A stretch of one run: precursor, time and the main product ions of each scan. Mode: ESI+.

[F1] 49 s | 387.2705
387.2667|999;
274.1901|674;
239.1468|367;
231.1671|400;
226.1250|356;
212.1027|347;
211.1554|665;
134.0600|460;
112.0848|365;
110.0711|523

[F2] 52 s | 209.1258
163.0575|102;
162.0542|999;
152.0691|71;
148.0397|167;
145.0461|100;
144.0442|616;
134.0599|193;
128.0508|70;
116.0516|93;
110.0588|71

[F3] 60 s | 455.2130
334.1250|77;
322.1331|139;
294.1393|175;
272.1047|94;
232.1417|122;
224.0732|148;
223.0704|999;
196.0778|105;
195.0748|595;
116.0697|226

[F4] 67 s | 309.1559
275.0907|359;
231.0636|304;
225.0759|369;
181.0500|999;
173.0452|363;
153.0497|269;
146.0577|363;
129.0272|380;
120.0796|839;
110.0737|310

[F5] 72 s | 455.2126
322.1418|56;
294.1460|143;
224.0766|130;
223.0700|999;
196.0764|139;
195.0761|718;
171.0736|52;
133.0732|57;
122.0567|53;
110.0783|56

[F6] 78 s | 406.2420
406.2410|999;
247.1097|306;
240.1451|234;
182.0813|230;
166.1329|253;
156.0786|257;
148.0690|253;
136.0741|775;
129.1009|295;
116.0700|299

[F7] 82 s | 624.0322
622.0283|999;
558.0172|60;
541.0090|25;
540.0068|176;
477.9871|62;
475.9895|47;
455.9872|35;
415.9698|29;
413.9784|39;
393.9705|43

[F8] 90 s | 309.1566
275.0891|615;
260.0654|254;
251.0901|413;
231.0636|288;
225.0761|395;
207.0622|291;
181.0489|999;
173.0500|188;
153.0552|202;
129.0252|370

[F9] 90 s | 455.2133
294.1418|90;
224.0765|128;
223.0706|999;
213.0877|81;
196.0771|145;
195.0764|684;
179.0838|87;
133.0738|85;
122.0624|136;
116.0702|165

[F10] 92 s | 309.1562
275.0893|712;
260.0679|462;
251.0902|935;
231.0640|676;
225.0766|999;
207.0636|341;
189.0717|393;
181.0501|801;
175.0408|579;
129.0260|804

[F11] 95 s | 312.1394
252.0971|152;
251.0915|999;
207.0641|316;
189.0681|241;
181.0458|154;
175.0394|311;
143.0629|405;
130.0903|172;
116.0536|218;
107.0488|318

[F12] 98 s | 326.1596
326.1630|163;
261.0324|183;
246.0423|395;
233.0372|144;
220.1189|999;
183.1150|156;
180.1170|242;
160.0597|252;
110.0720|175;
107.0492|154

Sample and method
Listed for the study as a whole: Homo sapiens, Rattus norvegicus
Mass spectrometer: maXis
Preparation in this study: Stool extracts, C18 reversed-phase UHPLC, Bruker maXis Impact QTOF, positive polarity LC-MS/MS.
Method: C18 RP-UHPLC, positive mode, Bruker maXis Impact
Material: stool
Project: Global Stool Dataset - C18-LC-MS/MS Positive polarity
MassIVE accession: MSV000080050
